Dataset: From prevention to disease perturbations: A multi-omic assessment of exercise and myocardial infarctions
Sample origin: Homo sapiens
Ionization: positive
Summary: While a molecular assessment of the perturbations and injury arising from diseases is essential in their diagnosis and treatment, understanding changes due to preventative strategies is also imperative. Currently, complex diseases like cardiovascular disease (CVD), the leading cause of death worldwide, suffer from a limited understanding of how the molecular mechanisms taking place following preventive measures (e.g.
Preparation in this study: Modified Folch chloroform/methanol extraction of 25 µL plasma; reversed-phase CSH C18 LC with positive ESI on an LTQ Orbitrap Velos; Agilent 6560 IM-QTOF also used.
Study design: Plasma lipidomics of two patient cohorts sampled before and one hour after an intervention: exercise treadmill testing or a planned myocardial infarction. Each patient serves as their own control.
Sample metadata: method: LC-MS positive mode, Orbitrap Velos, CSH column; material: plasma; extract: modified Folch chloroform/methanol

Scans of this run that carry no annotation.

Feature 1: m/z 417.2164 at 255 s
Product m/z = 119.085 120.089 121.092 400.980 194.184 140.087 411.697 326.895 165.924 226.215
Abundance = 100 52 8 6 5 5 5 5 4 4

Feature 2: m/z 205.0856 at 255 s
Product m/z = 205.089 187.113 164.920 159.916
Abundance = 100 15 10 8

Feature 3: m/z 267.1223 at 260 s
Product m/z = 107.039 101.042 83.038 159.073 161.095 149.080 71.077 249.148 201.173 231.133 219.068 225.008 221.108 211.073 123.037
Abundance = 100 93 80 59 42 28 22 21 12 7 6 6 5 5 4

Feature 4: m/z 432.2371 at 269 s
Product m/z = 396.262 414.268 415.199 378.246 413.352 395.404
Abundance = 100 80 35 14 7 6

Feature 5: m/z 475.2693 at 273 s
Product m/z = 457.238 415.331 429.511 416.199 430.296 341.164 439.414 417.159 458.363 414.674 443.148 377.191 428.650 263.137 433.136 281.150 357.271 321.271 311.178 387.190 295.121 411.263 399.324 261.214 432.199 340.274 381.221 215.128 464.004 390.463 455.741 309.344 223.143 307.189 262.189 296.314
Abundance = 100 76 68 65 65 34 34 27 26 25 24 21 18 17 16 14 13 12 12 11 11 11 10 10 10 9 9 9 9 9 9 8 8 7 7 7

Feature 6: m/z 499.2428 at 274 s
Product m/z = 481.381 439.103 365.144 482.391 441.114 464.284 377.350 463.249 409.326 414.031 467.319 457.297 364.083 458.115 417.212 453.194 298.981 369.292 455.277 379.229 472.764 437.209 170.001 478.716 423.707 471.651 431.209 385.351 356.984 414.849 341.403 435.289 213.059 490.214 213.984 465.160
Abundance = 100 92 79 74 57 50 47 41 40 38 35 32 23 21 19 18 17 17 16 14 14 12 11 10 10 9 9 9 9 9 9 8 8 8 7 7

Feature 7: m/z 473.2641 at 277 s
Product m/z = 455.240 415.306 329.139 413.105 437.175 339.161 357.281 456.191 341.118 345.250 467.004 457.308 284.179 414.432 265.103 293.122 307.007 407.417 427.307 428.980 119.052 432.464 283.263 253.008 441.147 146.175 251.115 220.965 454.128 289.127 159.125 145.010 351.298 321.912 382.017 386.090
Abundance = 100 39 31 21 19 17 17 17 16 12 11 10 9 9 9 8 8 8 8 8 7 7 6 6 6 6 6 6 6 5 5 5 5 5 5 5

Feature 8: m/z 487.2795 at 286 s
Product m/z = 469.340 427.227 478.043 429.265 428.291 481.047 426.501 386.229 450.871 384.809 424.174 470.337 381.207 451.485 446.312 455.365 443.294 460.789 441.408 405.084 410.979 319.180 454.366 181.165 387.951 468.293 299.267 293.211 442.470 417.163 402.878 315.266 309.288 383.251 210.130 397.388
Abundance = 100 44 33 31 26 25 20 18 16 14 13 13 12 12 11 10 10 10 9 9 9 9 8 8 8 7 7 7 7 6 6 6 6 6 5 5

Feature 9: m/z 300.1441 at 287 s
Product m/z = 244.138 282.211 243.153 283.256 272.321 271.323 242.247 239.986 281.281 199.085 276.804 256.179 284.690 202.234 264.238 200.142 280.235 111.066 171.193 244.875 155.005 185.944 194.160
Abundance = 100 85 42 36 23 20 18 16 13 12 11 9 8 7 7 7 6 6 6 6 5 5 4

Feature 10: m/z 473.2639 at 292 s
Product m/z = 455.296 437.329 415.247 413.181 357.266 412.350 329.221 339.225 464.343 341.223 427.446 387.130 313.301 418.787 456.395 321.004 409.095 315.141 441.213 377.353 445.176 361.336 388.017 251.197
Abundance = 100 60 19 13 12 12 10 9 8 8 8 7 7 7 7 6 5 5 5 5 5 5 5 4

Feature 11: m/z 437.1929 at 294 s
Product m/z = 419.353 210.166 420.328 228.160 303.071 377.149 418.257 401.234 402.342 392.929 396.162 375.233 323.037 391.040 428.212 395.026 363.291 380.200 381.070 175.150 384.359 405.209
Abundance = 100 72 54 34 31 21 13 13 13 11 10 7 7 7 6 5 5 5 4 4 4 4

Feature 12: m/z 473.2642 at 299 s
Product m/z = 455.219 412.931 414.877 437.442 454.388 428.884 357.234 427.391 456.241 464.678 415.696 387.091 375.097 119.060 307.004 339.144 329.244 353.096 377.189 249.251 432.293 399.328 401.202 281.223 287.302 371.072 426.452 447.176 463.507 383.053 431.681 177.066 450.491 332.177 368.208 269.216
Abundance = 100 54 44 33 28 16 10 9 9 9 9 8 8 7 7 7 7 7 7 7 6 6 6 6 6 6 6 5 5 5 5 5 4 4 4 4

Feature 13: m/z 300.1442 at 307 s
Product m/z = 244.126 282.251 283.163 199.125 168.093 242.050 264.254 271.166 258.955 197.839 256.959 187.235 240.113 257.924 239.098 224.251
Abundance = 100 35 32 12 10 9 8 7 7 6 5 5 5 5 4 4

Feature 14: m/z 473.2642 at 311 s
Product m/z = 455.337 412.989 437.117 415.135 464.086 456.288 454.394 464.935 431.318 429.162 408.684 413.928 343.337 357.262 417.105 377.273 307.071 432.297 119.099 353.246 371.058 363.192 427.414 361.088 214.177 320.811 434.347 461.770 441.371 388.093 251.126 428.165 437.950 272.113
Abundance = 100 33 31 24 20 18 16 12 10 9 9 9 9 8 8 7 7 6 6 6 6 6 5 5 5 5 5 5 5 4 4 4 4 4

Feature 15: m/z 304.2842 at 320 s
Product m/z = 122.050 286.254 304.280 256.238 287.164 118.105
Abundance = 100 24 21 19 18 5

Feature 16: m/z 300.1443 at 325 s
Product m/z = 282.277 283.226 272.268 242.099 259.123 240.092 269.336 199.169 241.124 264.237 214.875 258.035 291.110
Abundance = 100 30 21 16 15 15 15 14 10 9 8 7 6

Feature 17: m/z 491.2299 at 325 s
Product m/z = 371.163 184.073 164.921 473.357 142.948 455.352 104.107 474.212 357.142 128.953 96.035 430.476 139.121 196.980
Abundance = 100 56 38 29 14 10 9 9 9 9 8 7 6 6

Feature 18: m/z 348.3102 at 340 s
Product m/z = 256.238 300.188 330.303 166.167 331.199 122.145 260.264 268.331 329.359 86.120 304.300 312.187 313.302 162.170 286.243 303.013
Abundance = 100 65 40 30 18 16 10 8 7 7 7 6 5 5 5 4

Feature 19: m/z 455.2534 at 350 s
Product m/z = 437.250 395.180 397.200 438.362 419.287 446.779 228.200 371.009 211.158 325.240 422.348 409.268 420.246 323.066 423.266 343.240 341.288 381.337 410.151 357.132 272.259 328.965 355.888
Abundance = 100 62 28 23 17 13 9 8 7 7 6 6 6 6 6 6 5 5 5 5 5 5 4

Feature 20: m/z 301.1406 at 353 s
Product m/z = 245.213 283.193 269.264 282.287 240.993 187.195 255.262 240.175 259.975 265.250 227.050 151.101 205.003 189.121 242.941 256.156 259.193
Abundance = 100 31 28 22 13 12 11 10 7 7 6 5 4 4 4 4 4

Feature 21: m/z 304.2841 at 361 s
Product m/z = 256.265 122.040 286.293 242.289 256.890
Abundance = 100 43 34 5 4

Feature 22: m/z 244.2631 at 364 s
Product m/z = 62.044 226.258
Abundance = 100 26

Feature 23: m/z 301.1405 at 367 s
Product m/z = 301.136 283.261 282.225 273.279 245.130 241.122 255.304 198.110 173.096 259.155 171.123 272.218 239.297 161.159 260.198 257.191 202.128 269.238 242.109 215.220 217.092 179.069 185.158 258.281 184.148 155.140 132.122
Abundance = 100 31 13 11 11 10 10 4 4 4 3 3 3 2 2 2 2 2 2 2 2 2 1 1 1 1 1

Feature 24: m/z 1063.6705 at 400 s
Product m/z = 184.073 104.107 544.339 520.340 526.328 502.329
Abundance = 100 55 32 30 7 5

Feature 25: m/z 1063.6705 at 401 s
Product m/z = 544.306 520.355 647.404 623.401 526.332 502.349 545.186 521.257 558.327 534.367
Abundance = 100 86 24 23 15 15 12 10 6 5

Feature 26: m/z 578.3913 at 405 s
Product m/z = 104.107 184.073 520.339 502.331 136.003 95.084 382.822 548.436 153.871 109.102
Abundance = 100 95 66 12 6 5 5 5 5 5

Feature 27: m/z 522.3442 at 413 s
Product m/z = 503.397 504.339 184.062 185.052 461.231 186.069
Abundance = 100 65 34 11 8 4

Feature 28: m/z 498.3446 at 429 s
Product m/z = 479.325 184.081 185.031 480.280
Abundance = 100 65 21 15

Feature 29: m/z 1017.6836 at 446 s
Product m/z = 184.073 496.340 104.107 522.356 478.329
Abundance = 100 26 18 5 5

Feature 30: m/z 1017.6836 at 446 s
Product m/z = 522.350 496.351 625.473 478.351 504.390 510.375 679.421 536.382 520.365
Abundance = 100 96 36 17 12 8 7 5 4

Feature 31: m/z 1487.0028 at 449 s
Product m/z = 496.340 184.073 104.107 478.329
Abundance = 100 59 33 15

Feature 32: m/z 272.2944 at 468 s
Product m/z = 254.275 62.064
Abundance = 100 6

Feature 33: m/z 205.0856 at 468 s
Product m/z = 107.052 141.897 141.904
Abundance = 100 84 84

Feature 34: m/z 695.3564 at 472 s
Product m/z = 184.073 639.351 185.077 247.071 319.194 615.239 167.976 308.186 586.016 211.172 115.041 481.332 171.190 232.255
Abundance = 100 19 13 5 5 4 4 4 4 4 4 4 4 4

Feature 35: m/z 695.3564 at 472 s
Product m/z = 639.424 184.059 677.492 678.461 637.475 307.246 635.393 308.257 532.369 185.020 613.392 634.101 336.975 605.374 592.239 595.220 659.233 687.030 339.162 542.179 636.369 647.358 525.370 632.174 573.520 597.389 544.323 507.328 665.636 673.026
Abundance = 100 80 66 60 34 21 14 13 10 10 9 8 8 8 7 7 6 6 5 5 5 5 5 4 4 4 4 4 4 4

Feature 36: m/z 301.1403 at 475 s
Product m/z = 272.300 283.271 282.316 245.276 273.331 240.216 227.235 259.284 255.281 170.988 284.121 291.074 268.914 173.196 241.113 203.241 187.118 243.254 259.965 191.176
Abundance = 100 87 85 48 38 19 19 10 10 9 9 8 7 6 6 6 5 5 5 4

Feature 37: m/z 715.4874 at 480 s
Product m/z = 658.279 184.074 104.107 319.194 427.010 175.892 206.958 393.452 121.152 628.583 322.301 194.787
Abundance = 100 68 45 36 15 14 14 14 13 13 13 12

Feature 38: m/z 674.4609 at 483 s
Product m/z = 601.299 545.253 657.257 639.410 583.402 544.582 527.255 600.257 602.057
Abundance = 100 86 76 30 15 11 9 9 6

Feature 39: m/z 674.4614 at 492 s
Product m/z = 184.073 672.381 671.375 104.107
Abundance = 100 23 15 11

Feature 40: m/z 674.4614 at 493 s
Product m/z = 601.382 657.515 545.315 674.469 656.628 184.051 639.536 615.383 671.586 672.548 583.346 589.504 614.370 616.607 544.535 617.460 570.896 532.345 631.417 527.372 638.305 524.328 644.542 630.742 395.210 602.033 655.611 647.256 523.474 531.562 394.226 632.796 533.657
Abundance = 100 82 73 69 55 46 28 20 19 19 18 17 13 13 11 10 9 9 8 8 7 7 6 6 6 5 5 5 5 5 5 4 4
